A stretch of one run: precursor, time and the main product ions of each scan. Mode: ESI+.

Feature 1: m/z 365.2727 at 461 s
m/z | Intensity
243.0940 | 653
244.1016 | 883
286.9733 | 883
292.2037 | 999

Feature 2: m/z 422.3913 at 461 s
m/z | Intensity
107.0716 | 87
119.0849 | 91
133.0864 | 185
139.0711 | 87
155.0895 | 79
161.1315 | 87
177.1123 | 117
195.1219 | 825
196.1240 | 83
247.1491 | 95
301.2207 | 83
313.2110 | 83
339.2878 | 117
340.2884 | 208
370.7384 | 95
377.3113 | 117
381.2080 | 129
385.2794 | 91
405.3570 | 999
406.3596 | 291
407.3562 | 189
419.3125 | 98

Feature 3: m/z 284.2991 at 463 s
m/z | Intensity
101.0595 | 563
102.8804 | 717
111.0775 | 589
111.1173 | 999
115.0773 | 538
125.0992 | 487
131.0863 | 563
135.1185 | 487
136.1234 | 487
137.1366 | 487
163.1455 | 845
167.1476 | 666
177.1608 | 589
181.1524 | 615
207.2130 | 589
209.1838 | 538
212.8922 | 589
240.2221 | 487
247.2439 | 897
265.2516 | 666
266.2644 | 487
269.2411 | 538

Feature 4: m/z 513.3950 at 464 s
m/z | Intensity
109.0979 | 149
124.0762 | 160
177.0914 | 304
211.1790 | 132
246.1362 | 132
345.2569 | 138
354.2472 | 204
384.2357 | 237
393.7547 | 138
395.2263 | 281
482.3556 | 144
495.2828 | 144
499.3680 | 149
504.8705 | 999
505.3735 | 624
505.8755 | 447
506.3842 | 188
507.3458 | 204
507.8562 | 155
508.3611 | 210
511.2783 | 155
511.3372 | 414

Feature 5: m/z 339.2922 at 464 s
m/z | Intensity
163.0772 | 75
174.9923 | 42
189.0040 | 52
196.9825 | 46
225.0412 | 40
239.2401 | 40
337.1032 | 999
337.1931 | 35
337.3931 | 46

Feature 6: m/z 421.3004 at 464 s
m/z | Intensity
107.0847 | 178
123.1168 | 169
133.0902 | 223
143.0854 | 187
147.1134 | 241
157.1040 | 187
171.1163 | 232
177.1158 | 169
179.1404 | 214
195.1214 | 999
205.1092 | 214
219.1011 | 178
242.0652 | 205
309.2791 | 187
336.1779 | 178
337.1959 | 196
357.1907 | 178
371.2401 | 169
381.2051 | 223
405.3065 | 178
405.3601 | 241
419.1434 | 196

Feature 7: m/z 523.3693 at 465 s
m/z | Intensity
108.0881 | 362
133.0815 | 362
134.1128 | 319
135.1186 | 493
145.1020 | 319
161.1391 | 333
211.0990 | 680
211.1293 | 319
212.1387 | 347
215.1784 | 449
243.1491 | 420
283.2774 | 406
309.2774 | 579
317.6990 | 319
337.1119 | 347
381.6976 | 362
383.3073 | 376
402.2784 | 362
421.1076 | 362
521.2181 | 739
521.3484 | 999
521.3925 | 536

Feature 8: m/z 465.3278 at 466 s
m/z | Intensity
105.0332 | 617
112.0855 | 617
153.0512 | 558
158.1873 | 588
159.9778 | 646
171.1189 | 882
175.1501 | 588
180.1023 | 764
188.1301 | 617
189.1595 | 706
190.1205 | 676
221.1393 | 617
243.0282 | 617
270.0899 | 588
316.2856 | 617
322.2225 | 588
327.1986 | 588
340.2108 | 999
340.7085 | 852
357.2621 | 646
433.2745 | 676
460.5443 | 706

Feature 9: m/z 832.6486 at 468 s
m/z | Intensity
119.0850 | 50
175.1345 | 53
221.1338 | 87
227.1280 | 53
227.1640 | 55
310.1962 | 55
313.2852 | 50
320.7364 | 53
343.8918 | 62
353.2175 | 75
354.8428 | 50
365.1292 | 50
419.2416 | 50
447.1443 | 50
471.3507 | 53
754.9411 | 57
815.6161 | 137
816.6127 | 69
830.5343 | 75
830.5731 | 89
831.0891 | 66
832.6374 | 999

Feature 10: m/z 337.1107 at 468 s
m/z | Intensity
123.1171 | 709
140.9863 | 999
150.0629 | 644
213.0317 | 709
215.1844 | 741
321.2743 | 644
335.1768 | 677

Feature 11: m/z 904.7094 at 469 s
m/z | Intensity
115.1147 | 513
158.0900 | 319
173.1549 | 597
175.1332 | 735
189.1487 | 305
204.1140 | 305
231.1961 | 999
253.1424 | 319
289.2410 | 624
383.3076 | 416
415.2251 | 361
464.2745 | 319
465.3265 | 486
485.2509 | 583
645.4368 | 319
715.5370 | 319
763.9316 | 319
880.7803 | 319
887.6600 | 416
889.6684 | 624
902.6021 | 375
902.6545 | 430

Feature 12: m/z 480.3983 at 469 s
m/z | Intensity
98.0721 | 212
109.1063 | 262
113.1363 | 212
117.0801 | 212
133.0857 | 252
133.1027 | 272
138.1350 | 222
150.0288 | 222
163.1417 | 222
165.1284 | 262
169.0164 | 272
177.1121 | 404
190.1673 | 222
195.1176 | 313
239.1488 | 515
245.2277 | 222
270.2307 | 232
383.3166 | 999
384.3153 | 323
415.7438 | 222
435.3654 | 565
436.3808 | 313

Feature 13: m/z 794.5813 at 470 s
m/z | Intensity
121.1025 | 175
146.0929 | 183
173.1481 | 208
175.1424 | 233
227.1610 | 175
263.2336 | 192
276.0861 | 183
291.2278 | 200
337.1152 | 267
365.1374 | 175
480.2320 | 183
485.2542 | 267
486.2589 | 267
489.2534 | 225
504.8418 | 200
517.3366 | 183
531.3260 | 217
652.6597 | 233
773.5771 | 192
774.6027 | 366
790.6074 | 999
791.6136 | 366

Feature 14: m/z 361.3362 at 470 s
m/z | Intensity
105.0350 | 205
106.0389 | 108
131.0842 | 77
151.0972 | 139
162.9107 | 74
163.0759 | 999
164.0794 | 155
299.2677 | 108
341.3012 | 50
345.2721 | 89

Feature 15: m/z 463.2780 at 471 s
m/z | Intensity
115.1126 | 221
117.0922 | 74
133.0829 | 46
173.1541 | 303
174.1533 | 80
175.1336 | 132
185.1363 | 152
211.1930 | 54
215.1464 | 46
231.1935 | 122
244.1765 | 50
261.7065 | 54
272.1947 | 52
272.6972 | 54
273.1684 | 48
307.2478 | 70
361.3279 | 60
362.3421 | 70
383.3120 | 999
384.3171 | 311
400.7687 | 48
463.2720 | 179

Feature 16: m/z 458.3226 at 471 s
m/z | Intensity
107.0835 | 110
115.1070 | 69
123.1214 | 65
133.1041 | 72
146.1073 | 69
147.1158 | 65
151.0992 | 151
152.1012 | 65
171.1009 | 65
185.1317 | 137
188.1220 | 69
231.1925 | 69
273.1669 | 69
289.2346 | 103
355.3147 | 76
361.3326 | 999
362.3353 | 306
373.2388 | 69
383.3582 | 76
388.3257 | 69
423.3589 | 110
431.2784 | 79

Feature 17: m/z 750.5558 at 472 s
m/z | Intensity
133.0946 | 301
173.1546 | 999
182.9955 | 313
189.1542 | 253
211.1756 | 277
212.1822 | 289
214.1561 | 301
215.1377 | 265
231.1958 | 445
233.1709 | 289
243.1864 | 349
272.1919 | 253
289.2448 | 301
298.7420 | 301
330.7363 | 289
365.1339 | 421
446.3289 | 277
450.2014 | 325
465.2627 | 265
742.8571 | 337
746.5873 | 493
747.4647 | 289

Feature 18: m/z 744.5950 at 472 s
m/z | Intensity
115.1104 | 329
117.0933 | 200
131.0704 | 219
133.0860 | 599
173.1526 | 361
177.1122 | 580
221.0832 | 168
221.1375 | 528
225.2590 | 226
231.1931 | 193
241.1982 | 187
269.7209 | 168
270.2187 | 271
300.2278 | 168
302.2015 | 174
357.3402 | 547
371.2286 | 168
503.3076 | 219
727.5577 | 999
728.5569 | 953
729.5600 | 193
742.5370 | 238

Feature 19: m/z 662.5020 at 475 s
m/z | Intensity
95.0867 | 276
145.1241 | 999
171.0852 | 253
171.1333 | 460
175.1358 | 253
177.1133 | 460
191.1307 | 264
231.0609 | 287
233.1781 | 356
264.2440 | 299
291.2173 | 241
313.2956 | 264
392.8520 | 253
419.2495 | 241
435.2634 | 253
443.7410 | 299
525.2983 | 253
626.4355 | 264
649.5058 | 322
658.5359 | 356
658.7787 | 310
659.5425 | 574

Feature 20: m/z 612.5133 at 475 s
m/z | Intensity
97.1019 | 133
108.0890 | 139
127.1556 | 133
133.0879 | 272
141.1161 | 126
145.0255 | 133
177.1147 | 152
221.1421 | 139
265.1612 | 209
269.2832 | 126
283.1823 | 139
312.2899 | 152
313.3105 | 209
357.3365 | 253
363.7853 | 139
371.2281 | 190
531.2662 | 133
551.4462 | 139
595.1926 | 133
595.4760 | 999
596.4750 | 955
597.4717 | 322

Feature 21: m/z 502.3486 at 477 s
m/z | Intensity
133.0853 | 47
141.1149 | 62
177.1074 | 31
195.1218 | 163
202.0515 | 32
215.1466 | 31
229.1400 | 55
368.2319 | 34
405.3573 | 999
406.3599 | 304
407.3603 | 59
422.3827 | 69
441.1820 | 34

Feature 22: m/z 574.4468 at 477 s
m/z | Intensity
141.1163 | 777
171.0958 | 703
221.1410 | 814
227.1251 | 703
247.9408 | 888
337.1040 | 740
337.2000 | 703
349.1769 | 740
360.3506 | 740
366.1556 | 703
436.8788 | 703
451.9456 | 740
473.3038 | 703
473.4812 | 814
486.7370 | 777
493.4136 | 740
495.4516 | 740
511.4119 | 777
532.2823 | 592
538.9885 | 999
539.8474 | 999
542.3771 | 925

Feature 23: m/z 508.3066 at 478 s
m/z | Intensity
133.0865 | 184
141.1113 | 75
169.1947 | 59
173.1535 | 65
177.1117 | 118
187.0273 | 62
203.0954 | 62
227.2057 | 62
229.1909 | 68
239.1479 | 109
283.1718 | 156
309.1393 | 68
314.8104 | 65
315.2233 | 62
357.3286 | 68
427.3393 | 999
428.3419 | 373
429.3768 | 68
449.7892 | 78
470.6771 | 75
477.2648 | 65
485.8116 | 96

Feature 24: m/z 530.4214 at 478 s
m/z | Intensity
153.0955 | 999
177.1661 | 759
191.1114 | 759
201.1170 | 759
227.2042 | 800
233.1710 | 520
271.1529 | 839
273.1932 | 600
312.2939 | 959
331.2443 | 720
331.2931 | 759
346.1589 | 759
406.3575 | 600
444.1974 | 880
445.2036 | 759
450.4208 | 759
480.8025 | 880
495.3578 | 759
497.3737 | 640
511.4514 | 560
527.3939 | 560
528.3270 | 679

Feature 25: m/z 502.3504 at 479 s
m/z | Intensity
133.0855 | 82
134.0921 | 96
163.0755 | 75
181.0507 | 86
195.1237 | 96
196.1268 | 68
225.2620 | 71
275.8348 | 68
350.2509 | 86
362.2207 | 68
365.1325 | 46
405.3563 | 999
406.3577 | 307
407.3611 | 61
422.3861 | 61
423.3788 | 82
436.3133 | 71
464.3794 | 68
466.3909 | 89
482.3862 | 75
499.3824 | 78
500.3910 | 75

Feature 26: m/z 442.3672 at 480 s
m/z | Intensity
234.2024 | 832
264.9200 | 832
308.2278 | 999
385.1821 | 791
395.2555 | 915
398.3445 | 832
423.3437 | 541
424.4231 | 666
425.3251 | 749

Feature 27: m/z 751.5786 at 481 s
m/z | Intensity
112.0772 | 132
115.1110 | 236
117.0923 | 192
157.1215 | 121
175.1318 | 115
233.1747 | 307
337.1063 | 132
365.1329 | 192
365.1784 | 126
397.1352 | 154
414.8322 | 132
463.3221 | 132
487.3070 | 137
493.1263 | 121
551.1304 | 121
738.2312 | 126
739.5390 | 132
743.0630 | 225
747.5267 | 154
749.4227 | 406
749.8364 | 148
751.5749 | 999

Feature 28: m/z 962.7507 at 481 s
m/z | Intensity
115.1129 | 271
123.0773 | 224
173.1545 | 999
174.1571 | 196
227.2001 | 317
228.2052 | 308
229.2242 | 252
231.1955 | 401
247.1743 | 224
291.2082 | 224
295.0249 | 243
311.0791 | 205
311.2978 | 336
312.3010 | 336
313.3027 | 205
455.3330 | 224
623.3231 | 308
678.9911 | 196
922.0159 | 345
945.7037 | 476
956.6202 | 280
960.8370 | 196

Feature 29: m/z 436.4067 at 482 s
m/z | Intensity
97.1000 | 58
107.9754 | 63
117.0909 | 50
133.0867 | 204
134.0853 | 63
141.1681 | 61
143.0832 | 48
151.0949 | 151
177.1147 | 116
195.1238 | 421
225.2516 | 43
251.0401 | 48
259.2170 | 53
311.2966 | 53
313.3070 | 119
331.3296 | 48
357.3397 | 93
375.3316 | 53
377.1669 | 48
417.3669 | 63
419.3731 | 999
420.3777 | 310

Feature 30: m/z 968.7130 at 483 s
m/z | Intensity
137.0599 | 150
137.1344 | 150
157.1216 | 186
173.1486 | 157
227.2027 | 207
228.2008 | 264
232.1926 | 257
355.2286 | 157
478.7561 | 157
623.3694 | 157
775.5784 | 157
807.4227 | 157
890.8397 | 164
904.9647 | 157
957.1450 | 228
963.7461 | 193
964.7413 | 999
965.1406 | 464
965.6411 | 292
965.7462 | 599
967.1136 | 250
967.1310 | 243

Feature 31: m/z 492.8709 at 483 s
m/z | Intensity
115.1127 | 209
117.0908 | 191
173.1533 | 726
174.1571 | 143
185.1327 | 181
214.1552 | 168
231.1945 | 138
233.1731 | 265
243.1740 | 298
269.7249 | 268
272.1962 | 285
301.2162 | 166
301.7235 | 135
330.2410 | 176
481.8699 | 999
482.3748 | 678
482.8776 | 400
484.3497 | 992
484.8488 | 665
485.3487 | 408
490.3828 | 647
490.8886 | 263

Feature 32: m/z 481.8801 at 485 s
m/z | Intensity
115.1117 | 359
117.0895 | 307
157.1214 | 153
173.1524 | 999
174.1565 | 213
185.1326 | 277
214.1544 | 348
231.1939 | 363
233.1751 | 195
243.1757 | 281
269.7167 | 221
272.1975 | 206
289.2362 | 138
290.2395 | 183
291.2122 | 138
298.7452 | 191
347.2783 | 202
383.3307 | 232
405.3267 | 337
437.3380 | 172
480.3521 | 146
481.8732 | 546

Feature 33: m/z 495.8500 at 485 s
m/z | Intensity
115.1106 | 223
117.0899 | 140
173.1551 | 337
185.1299 | 231
214.1580 | 216
231.1964 | 238
243.1744 | 413
272.1960 | 363
272.7017 | 166
273.2028 | 155
289.2321 | 117
291.2205 | 106
301.2178 | 136
429.2831 | 132
459.3248 | 174
484.3475 | 738
484.8505 | 946
485.3428 | 197
485.8566 | 197
492.8613 | 999
493.3613 | 723
493.8641 | 363

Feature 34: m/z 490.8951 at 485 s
m/z | Intensity
115.1106 | 241
173.1544 | 474
174.1590 | 162
185.1319 | 103
214.1544 | 256
231.1945 | 218
233.1760 | 90
243.1783 | 94
269.7185 | 237
272.1936 | 115
298.7411 | 130
299.2415 | 152
301.2169 | 117
327.7569 | 102
330.7419 | 92
371.2378 | 113
481.8709 | 999
482.3717 | 339
482.8745 | 128
484.3465 | 886
484.8501 | 265
485.3488 | 177

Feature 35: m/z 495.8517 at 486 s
m/z | Intensity
101.1015 | 125
115.1126 | 294
117.0908 | 178
133.0856 | 187
143.1116 | 156
214.1561 | 187
231.1973 | 143
243.1765 | 201
244.1638 | 138
301.7557 | 125
331.2295 | 165
333.2718 | 120
429.2838 | 147
449.3843 | 161
484.3485 | 776
484.8511 | 771
485.3505 | 294
485.8447 | 143
487.3199 | 120
492.8652 | 464
493.3599 | 999
493.8676 | 232

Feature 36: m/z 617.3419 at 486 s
m/z | Intensity
123.1191 | 542
126.1420 | 742
142.9309 | 542
169.1998 | 742
211.0397 | 542
227.1158 | 656
232.2015 | 656
284.1111 | 542
309.2301 | 628
342.2748 | 571
354.8536 | 599
371.0792 | 571
385.7986 | 571
425.3366 | 628
449.3294 | 999
497.3845 | 970
538.3851 | 571
538.4767 | 485
581.3962 | 571
613.4560 | 656
614.4163 | 514
615.4341 | 514

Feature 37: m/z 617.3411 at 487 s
m/z | Intensity
101.0595 | 666
195.0619 | 633
195.1230 | 666
200.8633 | 700
210.1165 | 766
232.1803 | 666
239.0850 | 633
254.9579 | 766
257.1116 | 733
279.2728 | 633
281.1331 | 700
283.1335 | 999
288.1568 | 633
296.8613 | 999
299.2983 | 666
327.2633 | 800
360.9882 | 733
427.2659 | 733
497.3835 | 900
499.4017 | 666
537.3689 | 833
574.2802 | 666

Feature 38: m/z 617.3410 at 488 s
m/z | Intensity
91.0477 | 675
119.1391 | 594
128.0584 | 648
133.0857 | 675
144.9393 | 567
177.1053 | 594
199.0865 | 594
235.0977 | 594
243.1200 | 621
327.1896 | 999
338.1009 | 891
365.1364 | 973
373.2655 | 729
456.8357 | 702
497.3792 | 675
503.3015 | 621
537.4318 | 891
538.4187 | 594
538.4731 | 675
543.5625 | 648
572.8995 | 621
614.4717 | 594

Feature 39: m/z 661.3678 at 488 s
m/z | Intensity
107.0847 | 207
115.0773 | 189
117.0865 | 189
147.9974 | 189
152.0543 | 216
173.1274 | 171
175.1160 | 171
185.1317 | 198
199.0921 | 216
200.0920 | 171
205.1064 | 261
243.1212 | 171
263.0851 | 171
296.1972 | 243
309.1345 | 207
333.1884 | 189
347.2177 | 171
347.2733 | 216
541.4103 | 999
542.4033 | 315
558.3977 | 207
565.4103 | 225

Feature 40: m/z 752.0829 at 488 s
m/z | Intensity
99.0807 | 86
115.1125 | 242
117.0521 | 94
117.0885 | 90
131.0659 | 102
173.1571 | 184
175.1325 | 242
184.0701 | 94
327.7600 | 98
337.1047 | 102
365.1248 | 139
429.2805 | 102
498.3894 | 86
617.3308 | 139
743.0590 | 176
744.0519 | 94
748.5137 | 151
749.4039 | 188
749.4808 | 205
750.4140 | 123
750.4952 | 102
752.0773 | 999

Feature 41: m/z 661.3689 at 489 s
m/z | Intensity
107.9712 | 319
110.0365 | 291
116.0818 | 278
133.0860 | 291
155.0994 | 333
157.1239 | 333
199.1257 | 319
200.9788 | 278
203.0444 | 305
223.1276 | 361
239.0855 | 416
243.1192 | 305
259.1975 | 305
269.7111 | 333
327.0943 | 347
337.1055 | 291
493.3423 | 569
509.7491 | 388
541.4037 | 999
542.4086 | 416
557.3948 | 347
659.4659 | 777

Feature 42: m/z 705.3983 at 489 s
m/z | Intensity
111.1194 | 139
133.0925 | 122
168.1412 | 122
175.1343 | 139
177.1111 | 150
195.0576 | 116
199.1482 | 133
205.0124 | 122
208.0295 | 116
212.9096 | 144
239.0803 | 133
252.1815 | 150
265.1003 | 255
266.1036 | 144
365.1345 | 999
366.1388 | 183
471.3718 | 122
585.4339 | 294
586.4495 | 272
587.4410 | 161
694.9730 | 122
703.4914 | 183

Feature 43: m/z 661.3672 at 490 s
m/z | Intensity
102.0653 | 282
133.0877 | 999
142.9415 | 525
177.1110 | 371
195.0622 | 282
197.1416 | 282
221.1304 | 295
233.1819 | 410
239.0830 | 884
273.2192 | 295
284.1413 | 282
316.9233 | 307
333.8564 | 346
365.1350 | 359
497.3830 | 423
541.4106 | 999
542.4108 | 461
583.4984 | 346
650.9637 | 448
651.9686 | 295
653.4438 | 461
659.4745 | 845

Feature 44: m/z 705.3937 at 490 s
m/z | Intensity
142.9404 | 58
157.0815 | 37
163.0323 | 51
232.1077 | 37
239.0826 | 51
265.1010 | 37
269.2476 | 37
283.1130 | 49
309.1881 | 42
365.1328 | 134
366.1407 | 49
388.8583 | 37
415.2652 | 37
521.2277 | 38
584.8192 | 40
585.4276 | 204
586.4352 | 63
587.4363 | 51
696.5086 | 42
702.5266 | 51
703.4926 | 66
705.3845 | 999

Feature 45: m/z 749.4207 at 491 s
m/z | Intensity
115.1118 | 106
173.1537 | 169
174.1488 | 44
175.1338 | 101
231.1998 | 125
233.1777 | 76
239.0836 | 51
241.1956 | 44
269.7177 | 125
289.2346 | 81
405.2979 | 55
432.2986 | 46
629.4586 | 281
630.4713 | 171
631.5862 | 48
647.4600 | 55
664.9573 | 48
716.4677 | 48
743.0454 | 69
743.0659 | 56
744.0493 | 64
749.4109 | 999

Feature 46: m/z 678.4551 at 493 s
m/z | Intensity
102.0995 | 58
125.0013 | 63
189.0829 | 74
265.1657 | 66
273.1634 | 71
337.1049 | 113
343.3296 | 55
345.2569 | 55
365.1379 | 227
366.1350 | 82
369.2316 | 66
371.2285 | 87
377.2553 | 58
394.2281 | 58
581.4608 | 134
582.4822 | 134
583.4705 | 58
598.4894 | 999
599.4952 | 219
600.4882 | 119
603.4421 | 348
619.1071 | 63

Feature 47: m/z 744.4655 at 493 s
m/z | Intensity
115.1125 | 41
173.1585 | 80
227.1970 | 62
228.2080 | 40
239.0943 | 31
249.2162 | 36
269.7143 | 49
270.2271 | 35
270.7191 | 31
305.1601 | 33
429.2696 | 34
629.4650 | 117
642.5120 | 42
643.5205 | 45
647.4693 | 999
648.4714 | 445
649.4767 | 120
650.4737 | 38
663.4418 | 69
664.4447 | 63
741.5385 | 47
742.5692 | 48

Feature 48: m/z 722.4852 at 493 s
m/z | Intensity
133.0866 | 123
163.1161 | 63
193.9472 | 66
195.1257 | 69
227.2000 | 99
287.1385 | 69
298.1643 | 69
300.2484 | 66
307.2266 | 63
341.2016 | 75
385.2559 | 72
533.2520 | 81
576.3306 | 78
625.4914 | 248
626.5144 | 275
627.5177 | 194
642.5164 | 999
643.5201 | 326
644.4857 | 102
645.5220 | 102
647.4695 | 230
679.4826 | 66

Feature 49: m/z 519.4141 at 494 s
m/z | Intensity
115.1139 | 159
117.0931 | 215
173.1527 | 411
175.1360 | 141
177.0910 | 174
231.1948 | 152
269.7216 | 215
272.1963 | 166
272.6950 | 111
289.2379 | 111
298.7437 | 185
311.2920 | 144
328.2544 | 126
481.8622 | 155
510.8917 | 999
511.3936 | 803
511.8942 | 370
512.4007 | 133
513.3675 | 477
513.8655 | 133
514.3785 | 118
519.4068 | 311

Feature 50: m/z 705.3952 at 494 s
m/z | Intensity
111.0377 | 166
156.0938 | 250
199.1004 | 183
227.1966 | 183
239.0849 | 166
243.1211 | 225
273.1863 | 191
287.1452 | 166
306.8329 | 191
325.8872 | 208
354.1722 | 166
365.1352 | 999
405.2998 | 291
454.8108 | 241
579.0352 | 175
585.4345 | 600
586.4341 | 607
602.4429 | 175
625.4843 | 324
650.0913 | 216
701.9497 | 200
703.4673 | 175

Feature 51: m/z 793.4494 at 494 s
m/z | Intensity
127.1488 | 111
161.1416 | 111
221.1274 | 116
227.2001 | 375
228.2061 | 162
287.1485 | 148
327.1352 | 120
353.1491 | 129
376.7264 | 143
629.4630 | 157
673.4853 | 999
673.8712 | 134
674.4860 | 379
675.4927 | 125
691.4901 | 148
692.4985 | 176
693.5015 | 301
695.4910 | 120
713.5327 | 148
783.4722 | 116
791.0131 | 143
791.5859 | 134

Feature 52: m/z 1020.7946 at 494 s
m/z | Intensity
101.0935 | 359
115.1092 | 328
141.0971 | 328
173.1530 | 999
175.1369 | 374
192.1655 | 328
231.1940 | 593
251.0461 | 328
336.0796 | 359
473.2122 | 296
537.3319 | 312
749.3458 | 390
779.5443 | 421
881.4875 | 312
1016.5805 | 296

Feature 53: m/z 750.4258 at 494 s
m/z | Intensity
115.1155 | 156
142.9344 | 168
173.1546 | 742
175.1343 | 245
227.2017 | 162
231.1966 | 449
241.1998 | 179
243.1729 | 245
272.1555 | 156
283.1167 | 239
287.1437 | 197
291.2157 | 150
299.2467 | 168
586.4440 | 174
629.4590 | 999
630.4584 | 682
647.4631 | 168
669.5147 | 323
670.5118 | 174
743.5582 | 203
748.0075 | 156
748.4584 | 341

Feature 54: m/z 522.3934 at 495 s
m/z | Intensity
115.1139 | 385
173.1542 | 539
174.1527 | 243
185.1317 | 182
214.1572 | 161
231.1961 | 414
243.1778 | 450
272.1970 | 446
272.6971 | 232
311.2148 | 157
330.2422 | 189
405.3210 | 182
510.8916 | 717
511.3933 | 999
511.8972 | 532
512.3986 | 161
513.3727 | 853
513.8719 | 382
514.3645 | 225
519.4033 | 650
519.9073 | 603
520.4123 | 239

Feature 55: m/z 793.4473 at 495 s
m/z | Intensity
128.0674 | 121
173.1327 | 155
221.0744 | 121
227.1996 | 254
239.0874 | 127
287.1507 | 166
315.1881 | 121
331.1738 | 132
359.2604 | 121
365.1401 | 127
475.2691 | 127
481.3215 | 121
513.3421 | 138
624.4467 | 121
673.4883 | 999
674.4835 | 419
691.5001 | 121
692.5005 | 221
693.5096 | 121
713.5333 | 127
747.9211 | 127
791.0201 | 287

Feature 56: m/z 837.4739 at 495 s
m/z | Intensity
109.1291 | 90
141.1124 | 98
171.1346 | 98
241.0549 | 94
245.1373 | 81
271.1202 | 94
289.1061 | 111
291.8711 | 94
309.2757 | 94
400.8323 | 90
433.8874 | 90
538.7573 | 94
702.3664 | 90
703.1886 | 85
717.5146 | 243
718.5096 | 265
720.5072 | 85
736.5311 | 341
737.5446 | 132
752.4462 | 85
835.0768 | 98
837.4632 | 999

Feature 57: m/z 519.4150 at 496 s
m/z | Intensity
115.1116 | 281
117.0906 | 95
173.1547 | 326
174.1545 | 81
214.1545 | 131
231.1947 | 137
233.1750 | 136
243.1773 | 157
269.7196 | 162
272.1982 | 57
298.7426 | 73
299.2407 | 69
301.2175 | 70
327.7633 | 65
356.7853 | 67
510.8923 | 999
511.3954 | 594
511.8958 | 135
512.3918 | 60
513.3700 | 372
513.8715 | 219
514.3707 | 72

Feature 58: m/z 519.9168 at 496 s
m/z | Intensity
115.1110 | 153
117.0912 | 124
173.1535 | 392
214.1550 | 109
231.1948 | 194
233.1749 | 153
243.1741 | 130
251.1865 | 61
269.7202 | 112
270.2184 | 60
272.1940 | 126
289.2383 | 63
298.7395 | 65
301.2192 | 95
327.7592 | 68
347.2805 | 67
510.8912 | 810
511.3927 | 999
511.8931 | 198
513.3699 | 354
513.8696 | 226
514.3745 | 95

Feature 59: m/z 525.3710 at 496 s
m/z | Intensity
115.1124 | 127
117.0922 | 98
173.1529 | 160
214.1551 | 179
231.1938 | 87
243.1743 | 203
272.6981 | 114
301.2202 | 141
301.7192 | 106
302.2037 | 100
369.2606 | 81
425.7961 | 73
481.0641 | 70
513.3684 | 276
513.8708 | 609
514.3727 | 319
514.8643 | 157
521.8822 | 609
522.3853 | 999
522.8862 | 682
523.3259 | 73
523.3867 | 238

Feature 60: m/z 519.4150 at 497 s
m/z | Intensity
115.1121 | 245
117.0913 | 90
173.1539 | 543
174.1565 | 81
175.1330 | 117
214.1542 | 135
231.1968 | 282
233.1756 | 101
243.1763 | 117
269.7209 | 180
272.1981 | 90
289.2373 | 108
298.7404 | 151
299.2422 | 75
301.2174 | 114
327.7609 | 89
510.8923 | 999
511.3932 | 529
511.8943 | 200
512.3949 | 75
513.3693 | 363
513.8723 | 180

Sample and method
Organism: Homo sapiens
Mass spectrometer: maXis
Study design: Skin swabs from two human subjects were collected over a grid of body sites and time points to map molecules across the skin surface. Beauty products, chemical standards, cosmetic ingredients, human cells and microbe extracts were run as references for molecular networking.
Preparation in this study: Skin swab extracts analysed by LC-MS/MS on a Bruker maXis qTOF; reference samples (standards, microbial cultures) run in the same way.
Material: skin swab
Study: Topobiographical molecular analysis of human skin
